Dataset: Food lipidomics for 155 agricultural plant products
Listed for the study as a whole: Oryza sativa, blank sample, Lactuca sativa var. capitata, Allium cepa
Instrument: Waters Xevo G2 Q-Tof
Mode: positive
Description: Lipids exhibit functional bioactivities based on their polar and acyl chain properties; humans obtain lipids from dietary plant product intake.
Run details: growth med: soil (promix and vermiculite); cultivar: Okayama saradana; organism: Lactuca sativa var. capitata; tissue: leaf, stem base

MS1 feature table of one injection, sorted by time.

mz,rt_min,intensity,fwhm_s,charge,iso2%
241.2008,0.05,7.4e2,2,-,-
170.1280,0.07,6.4e2,4,-,-
196.9986,0.09,3.6e2,4,-,-
171.1440,0.11,3.4e2,2,-,-
146.9797,0.12,4.6e2,6,-,-
118.0864,0.12,4.5e2,2,-,-
170.1313,0.12,5.4e2,5,-,-
190.9602,0.13,6.0e2,4,-,-
146.9831,0.13,5.0e2,6,-,-
155.9741,0.15,3.3e2,3,-,-
144.9850,0.19,9.4e2,4,-,-
196.9992,0.19,3.5e2,3,-,-
149.0225,0.19,3.4e2,2,-,-
190.9556,0.20,7.0e2,5,-,-
146.9792,0.21,5.4e2,1,-,-
170.1268,0.21,5.1e2,2,-,-
123.0541,0.23,4.0e2,2,-,-
155.9749,0.23,3.0e2,2,-,-
483.1204,0.23,7.7e2,3,-,-
500.1558,0.24,6.3e2,3,-,-
241.2047,0.24,4.6e2,3,-,-
466.1768,0.24,5.7e2,2,-,-
183.1818,0.25,1.1e3,1,-,-
203.1109,0.25,4.8e2,2,-,-
430.1781,0.25,4.2e2,3,-,-
307.0667,0.25,3.1e2,4,-,-
185.0852,0.25,3.0e2,2,-,-
149.0258,0.25,3.0e2,2,-,-
184.0802,0.25,1.2e3,2,-,-
184.0839,0.26,1.2e3,4,-,-
411.0946,0.26,5.7e2,2,-,-
444.1981,0.26,4.2e2,1,-,-
317.1024,0.26,3.4e2,2,-,-
189.0416,0.26,4.4e2,2,-,-
138.0953,0.26,3.1e2,1,-,-
188.0758,0.26,3.0e2,4,-,-
277.1042,0.27,6.2e2,2,-,-
122.9257,0.27,5.6e2,1,-,-
139.9180,0.27,3.7e2,2,-,-
704.2506,0.27,3.0e2,1,-,-
118.0874,0.27,1.5e3,3,1,-
156.0434,0.27,1.4e3,3,-,-
145.0506,0.27,8.6e2,4,-,-
194.1194,0.27,7.8e2,4,-,-
231.0959,0.27,6.3e2,3,-,-
165.0537,0.27,6.1e2,2,-,-
170.0651,0.27,5.6e2,4,-,-
261.1094,0.27,4.7e2,2,-,-
180.0854,0.27,4.7e2,4,-,-
429.2368,0.27,4.0e2,2,-,-
425.1582,0.27,9.5e2,5,-,-
235.0776,0.27,5.3e2,3,-,-
220.0541,0.27,4.2e2,3,-,-
163.0618,0.27,4.0e2,4,-,-
219.0277,0.28,1.5e3,5,1,-
331.0821,0.28,5.4e2,3,-,-
170.1312,0.28,4.8e2,5,-,-
171.0687,0.28,3.0e2,2,-,-
289.0284,0.28,9.6e2,1,-,-
130.1593,0.28,8.0e2,4,-,-
127.0402,0.28,7.3e2,4,-,-
263.1376,0.28,6.3e2,1,-,-
413.1186,0.28,5.6e2,4,-,-
295.0973,0.28,3.0e2,3,-,-
132.1007,0.28,3.0e2,3,-,-
411.1417,0.29,1.4e3,2,1,-
165.0997,0.29,1.3e3,3,-,-
331.0861,0.29,6.0e2,2,-,-
195.1235,0.29,5.8e2,3,-,-
138.0554,0.29,5.8e2,3,-,-
363.1479,0.29,5.0e2,2,-,-
172.1317,0.29,4.3e2,2,-,-
150.0567,0.29,3.3e2,3,-,-
121.0658,0.29,1.1e3,3,-,-
427.1281,0.29,6.1e2,2,-,-
235.1514,0.29,5.9e2,2,-,-
203.0582,0.29,5.5e2,3,-,-
363.1384,0.29,5.5e2,2,-,-
135.1005,0.29,5.0e2,2,-,-
357.1292,0.29,3.8e2,3,-,-
227.1281,0.29,3.5e2,3,-,-
195.1362,0.29,3.1e2,2,-,-
182.1923,0.30,7.7e2,5,-,-
411.1089,0.30,5.0e2,2,-,-
155.1104,0.30,4.7e2,4,-,-
233.0735,0.30,3.7e2,3,-,-
287.0942,0.30,6.0e2,2,-,-
444.2020,0.30,5.6e2,2,-,-
319.0469,0.30,3.3e2,2,-,-
601.2079,0.30,6.6e2,4,-,-
483.1282,0.30,5.5e2,1,-,-
277.0776,0.30,3.0e2,2,-,-
427.1734,0.31,5.7e2,2,-,-
213.1116,0.31,5.2e2,3,-,-
409.1576,0.31,4.7e2,3,-,-
138.0883,0.31,3.9e2,2,-,-
263.0143,0.31,3.9e2,1,-,-
283.1766,0.31,3.9e2,3,-,-
157.0843,0.31,3.4e2,2,-,-
416.1681,0.31,3.0e2,3,-,-
243.0496,0.31,7.4e2,1,-,-
203.0539,0.31,7.4e2,3,-,-
138.0931,0.31,5.3e2,3,-,-
189.0441,0.31,5.0e2,3,-,-
622.1382,0.31,4.1e2,1,-,-
130.1614,0.32,6.7e2,1,-,-
371.1438,0.32,6.1e2,3,-,-
298.1008,0.32,5.7e2,4,-,-
169.0885,0.32,5.3e2,3,-,-
319.1194,0.32,5.2e2,2,-,-
117.0913,0.32,4.7e2,4,-,-
204.1248,0.32,4.2e2,2,-,-
200.0721,0.32,3.4e2,2,-,-
409.1664,0.32,5.4e2,3,-,-
477.1574,0.32,4.6e2,4,-,-
193.1452,0.32,4.3e2,3,-,-
155.1036,0.32,3.9e2,3,-,-
171.1033,0.32,3.4e2,3,-,-
147.9323,0.33,8.6e2,4,-,-
327.2070,0.33,7.7e2,2,-,-
167.1066,0.33,7.3e2,2,-,-
190.9596,0.33,6.9e2,2,-,-
365.1034,0.33,5.8e2,2,-,-
197.1547,0.33,5.1e2,4,-,-
153.0900,0.33,4.7e2,5,-,-
237.1467,0.33,3.6e2,2,-,-
211.1336,0.33,5.8e2,2,-,-
215.1615,0.33,5.3e2,5,-,-
235.1427,0.33,4.5e2,2,-,-
185.1191,0.33,4.2e2,3,-,-
399.1990,0.34,8.6e2,2,-,-
170.1277,0.34,6.3e2,3,-,-
183.1002,0.34,5.6e2,3,-,-
241.1452,0.34,4.3e2,3,-,-
146.9815,0.34,3.7e2,2,-,-
191.1474,0.34,3.4e2,3,-,-
233.1536,0.34,3.4e2,4,-,-
172.1361,0.34,7.5e2,2,-,-
163.1320,0.34,4.8e2,3,-,-
173.1179,0.34,4.5e2,2,-,-
223.1683,0.34,3.1e2,2,-,-
188.9583,0.34,5.6e2,3,-,-
359.1675,0.34,5.4e2,2,-,-
165.0989,0.35,9.3e2,2,-,-
223.1381,0.35,7.4e2,2,-,-
155.1073,0.35,7.3e2,2,-,-
612.1981,0.35,5.7e2,4,-,-
215.1660,0.35,5.5e2,3,-,-
207.1593,0.35,5.1e2,4,-,-
601.1999,0.35,4.0e2,2,-,-
612.1871,0.35,6.8e2,3,1,-
600.1937,0.35,6.0e2,2,-,-
461.1795,0.35,3.3e2,2,-,-
179.1433,0.36,6.5e2,2,-,-
415.1736,0.36,5.8e2,2,-,-
191.1433,0.36,3.4e2,4,-,-
169.1270,0.36,3.3e2,2,-,-
231.1519,0.37,6.3e2,3,-,-
336.0520,0.37,3.7e2,2,-,-
225.0915,0.37,1.0e3,3,-,-
187.1265,0.37,9.8e2,5,-,-
334.0491,0.37,6.5e2,4,-,-
203.1199,0.37,1.1e3,2,-,-
226.1811,0.37,1.1e3,4,-,-
172.1550,0.37,8.7e2,4,-,-
209.1539,0.37,5.0e2,5,-,-
327.2024,0.37,4.3e2,3,-,-
600.2123,0.37,4.1e2,1,-,-
479.1462,0.37,3.9e2,5,-,-
233.1511,0.37,3.4e2,2,-,-
336.0469,0.37,3.0e2,2,-,-
235.1650,0.37,3.0e2,3,-,-
223.1317,0.38,3.5e2,2,-,-
183.1022,0.38,3.4e2,2,-,-
247.1318,0.38,3.0e2,6,-,-
373.1866,0.38,3.0e2,2,-,-
199.1172,0.39,4.7e2,3,-,-
257.1235,0.39,4.4e2,2,-,-
208.1287,0.39,3.1e2,3,-,-
202.1296,0.39,3.0e2,1,-,-
595.2061,0.40,7.4e2,2,-,-
197.1520,0.40,6.2e2,2,-,-
227.1090,0.40,4.8e2,4,-,-
179.1438,0.40,1.3e3,4,-,-
197.1181,0.40,4.9e2,2,-,-
188.9522,0.41,5.6e2,1,-,-
131.0860,0.41,5.2e2,2,-,-
591.2573,0.41,4.5e2,7,-,-
225.0887,0.41,6.4e2,2,-,-
146.9815,0.41,4.9e2,2,-,-
161.1314,0.42,8.1e2,3,-,-
595.2157,0.42,7.5e2,4,-,-
293.0175,0.42,4.8e2,2,-,-
149.9291,0.42,4.7e2,2,-,-
205.1427,0.42,4.6e2,2,-,-
291.1885,0.42,4.0e2,4,-,-
182.1244,0.42,3.7e2,2,-,-
195.1403,0.43,5.4e2,5,-,-
215.1440,0.43,4.9e2,2,-,-
373.1980,0.43,3.3e2,2,-,-
257.1289,0.43,3.6e2,1,-,-
177.0503,0.44,6.0e2,2,-,-
161.1355,0.44,5.9e2,3,-,-
188.9576,0.45,5.7e2,3,-,-
267.1874,0.45,3.7e2,3,-,-
226.1868,0.45,4.9e2,2,-,-
233.1551,0.45,3.5e2,2,-,-
283.1803,0.45,5.8e2,2,-,-
197.1573,0.46,7.8e2,2,-,-
200.1898,0.46,7.0e2,2,-,-
155.9761,0.46,3.4e2,5,-,-
315.0879,0.46,1.0e3,4,-,-
283.1577,0.46,3.8e2,2,-,-
149.9308,0.47,9.6e2,1,-,-
228.1970,0.48,4.4e2,6,-,-
285.0806,0.48,3.0e2,4,-,-
179.1401,0.48,9.2e2,3,-,-
149.9339,0.48,8.6e2,2,-,-
291.1897,0.48,4.8e2,2,-,-
241.2066,0.48,3.7e2,1,-,-
269.2080,0.48,3.0e2,2,-,-
315.0883,0.49,1.1e3,2,-,-
197.1528,0.49,4.8e2,4,-,-
590.2691,0.49,3.4e2,2,-,-
315.0843,0.51,9.3e2,3,-,-
170.1275,0.51,5.7e2,3,-,-
255.1635,0.51,6.0e2,2,-,-
200.1844,0.52,7.5e2,6,-,-
146.9818,0.52,7.5e2,2,-,-
317.2124,0.53,3.0e2,2,-,-
200.1801,0.53,6.1e2,3,-,-
170.1247,0.54,3.4e2,3,-,-
188.9597,0.54,8.5e2,6,-,-
149.9321,0.54,7.4e2,3,-,-
329.0889,0.54,7.2e2,3,-,-
182.9815,0.54,4.8e2,2,-,-
249.2068,0.55,1.3e3,4,-,-
170.1297,0.55,6.2e2,5,-,-
315.0884,0.55,4.6e2,2,-,-
200.1889,0.55,3.0e2,2,-,-
175.1529,0.56,3.3e2,1,-,-
118.0853,0.56,3.2e2,3,-,-
329.1020,0.56,9.0e2,3,-,-
275.2015,0.56,3.0e2,2,-,-
171.1384,0.57,3.0e2,2,-,-
190.9595,0.57,7.3e2,10,-,-
146.9792,0.57,4.6e2,1,-,-
204.1369,0.58,4.3e2,4,-,-
155.9738,0.58,3.4e2,5,-,-
197.0010,0.58,3.6e2,2,-,-
249.2039,0.59,9.4e2,1,-,-
329.1051,0.60,6.6e2,2,-,-
144.9835,0.61,1.2e3,8,-,-
118.0888,0.62,7.8e2,1,-,-
149.0209,0.62,3.1e2,2,-,-
288.2949,0.62,3.1e2,2,-,-
228.2726,0.62,3.0e2,3,-,-
197.0035,0.63,5.6e2,2,-,-
118.0830,0.63,3.1e2,3,-,-
188.9611,0.65,6.6e2,3,-,-
227.2000,0.65,4.2e2,2,-,-
170.1290,0.65,4.1e2,3,-,-
146.9799,0.66,5.3e2,4,-,-
214.1519,0.66,3.0e2,2,-,-
226.2009,0.67,8.6e2,7,-,-
269.2052,0.67,8.1e2,2,-,-
267.1869,0.68,6.9e2,4,-,-
171.1474,0.68,4.3e2,3,-,-
196.9960,0.69,6.2e2,3,-,-
188.9576,0.70,5.0e2,3,-,-
288.2869,0.70,6.5e2,2,-,-
182.9867,0.70,3.7e2,8,-,-
343.2303,0.70,3.3e2,4,-,-
181.1224,0.72,1.1e3,10,-,-
147.9304,0.72,6.4e2,4,-,-
228.2712,0.72,3.2e2,3,-,-
146.9796,0.73,4.2e2,4,-,-
129.1036,0.73,3.0e2,6,-,-
188.9558,0.75,6.9e2,4,-,-
227.0641,0.77,7.4e2,8,-,-
146.9837,0.77,5.0e2,3,-,-
149.0232,0.77,3.0e2,10,-,-
268.1918,0.78,1.5e3,6,-,-
155.9750,0.79,2.9e2,10,-,-
188.9600,0.81,6.1e2,3,-,-
221.1172,0.81,5.7e2,3,-,-
207.1594,0.81,4.5e2,4,-,-
288.2883,0.83,8.2e2,3,-,-
289.2919,0.83,3.0e2,4,-,-
714.5024,0.85,3.4e2,3,-,-
172.9573,0.86,3.8e2,3,-,-
294.2187,0.86,3.1e2,3,-,-
147.9281,0.86,4.6e2,3,-,-
196.9996,0.86,3.8e2,2,-,-
209.1914,0.87,3.9e2,4,-,-
269.2071,0.87,3.9e2,3,-,-
135.1178,0.87,3.4e2,5,-,-
144.9832,0.88,8.4e2,16,-,-
190.9583,0.89,7.1e2,15,-,-
170.1285,0.89,6.3e2,2,-,-
288.2880,0.89,9.0e2,2,-,-
149.9324,0.90,6.8e2,15,-,-
153.1276,0.90,3.4e2,3,-,-
343.2222,0.91,3.1e2,4,-,-
209.1918,0.91,3.1e2,2,-,-
147.9317,0.93,9.2e2,9,-,-
228.1677,0.93,9.6e2,6,-,-
220.1697,0.95,3.7e2,2,-,-
294.2104,0.95,5.0e2,3,-,-
170.1307,0.96,6.0e2,5,-,-
188.9552,0.96,7.2e2,2,-,-
144.9831,0.98,9.0e2,6,-,-
221.1155,0.98,6.0e2,2,-,-
197.0039,0.98,5.1e2,3,-,-
118.0886,0.98,3.8e2,2,-,-
146.9805,0.99,4.9e2,1,-,-
220.1777,0.99,3.4e2,2,-,-
190.9592,1.00,6.2e2,8,-,-
299.0922,1.01,5.3e2,2,-,-
190.9570,1.02,8.6e2,7,-,-
146.9785,1.02,3.7e2,2,-,-
182.9890,1.04,4.3e2,1,-,-
118.0853,1.05,9.0e2,2,-,-
203.1040,1.07,7.3e2,2,-,-
221.1167,1.07,4.6e2,3,-,-
601.4137,1.07,4.3e2,2,1,-
181.1190,1.08,3.0e2,2,-,-
170.1305,1.08,5.0e2,5,-,-
146.9829,1.09,5.2e2,1,-,-
601.4305,1.09,4.5e2,2,-,-
118.0891,1.09,3.4e2,1,-,-
277.1796,1.10,3.5e2,5,-,-
327.2307,1.10,3.7e2,2,-,-
197.0013,1.10,3.7e2,5,-,-
149.9262,1.11,4.5e2,3,-,-
147.9296,1.12,7.2e2,2,-,-
190.9605,1.12,7.0e2,5,-,-
309.2140,1.12,6.2e2,1,-,-
146.9790,1.12,3.2e2,5,-,-
203.1082,1.13,5.7e2,3,-,-
167.1072,1.13,3.2e2,3,-,-
190.9560,1.14,7.1e2,3,-,-
203.1035,1.14,3.7e2,2,-,-
146.9843,1.15,3.9e2,2,-,-
309.2201,1.16,4.0e2,2,-,-
155.9766,1.16,3.5e2,3,-,-
235.1718,1.16,3.0e2,3,-,-
297.1944,1.17,7.0e2,3,-,-
277.2182,1.17,4.7e2,2,-,-
297.1989,1.18,4.0e2,2,-,-
149.0255,1.18,3.1e2,3,-,-
235.1660,1.18,3.9e2,3,-,-
171.1489,1.18,3.4e2,2,-,-
600.4099,1.18,1.3e3,9,-,-
170.1246,1.18,5.2e2,3,-,-
118.0868,1.19,4.0e2,19,-,-
277.2106,1.20,4.4e2,3,-,-
146.9814,1.20,3.5e2,3,-,-
147.9322,1.20,8.4e2,7,-,-
277.2161,1.20,4.1e2,2,-,-
316.3204,1.21,6.3e2,2,-,-
694.4016,1.21,4.8e2,1,-,-
391.2610,1.21,6.8e2,3,-,-
300.2239,1.22,6.3e2,3,-,-
188.9613,1.22,7.6e2,3,-,-
200.2006,1.23,4.5e2,4,-,-
695.4087,1.23,4.1e2,2,-,-
197.0059,1.23,3.6e2,3,-,-
169.1348,1.24,3.2e2,3,-,-
316.3260,1.25,3.4e2,5,-,-
211.1077,1.27,4.4e2,4,-,-
168.0334,1.27,3.5e2,4,-,-
155.9703,1.27,3.3e2,5,-,-
171.1527,1.27,2.9e2,5,-,-
251.1277,1.29,5.9e2,7,-,-
317.2913,1.30,5.3e2,5,-,-
266.1514,1.30,4.7e2,5,-,-
301.2243,1.30,3.6e2,4,-,-
301.1408,1.31,1.4e3,6,-,-
149.9306,1.31,7.6e2,11,-,-
206.0887,1.33,8.8e2,7,-,-
301.2160,1.33,3.2e2,7,-,-
600.4034,1.38,1.2e3,3,-,-
999.3209,1.38,6.0e2,1,-,-
273.1824,1.38,4.7e2,3,-,-
316.3212,1.38,4.6e2,8,-,-
618.4411,1.38,3.4e2,5,-,-
619.4362,1.39,3.6e2,2,-,-
315.2522,1.39,3.3e2,2,-,-
599.3938,1.40,7.1e2,2,-,-
601.4235,1.40,1.1e3,6,-,-
181.1196,1.40,3.8e2,2,-,-
616.4027,1.40,3.4e2,2,-,-
171.1480,1.40,3.4e2,2,-,-
1003.3181,1.41,3.4e2,3,-,-
600.4149,1.41,1.1e3,5,-,-
146.9837,1.41,5.6e2,4,-,-
519.3462,1.41,3.4e2,2,-,-
199.1665,1.41,2.9e2,4,-,-
1000.5668,1.42,8.9e2,2,-,-
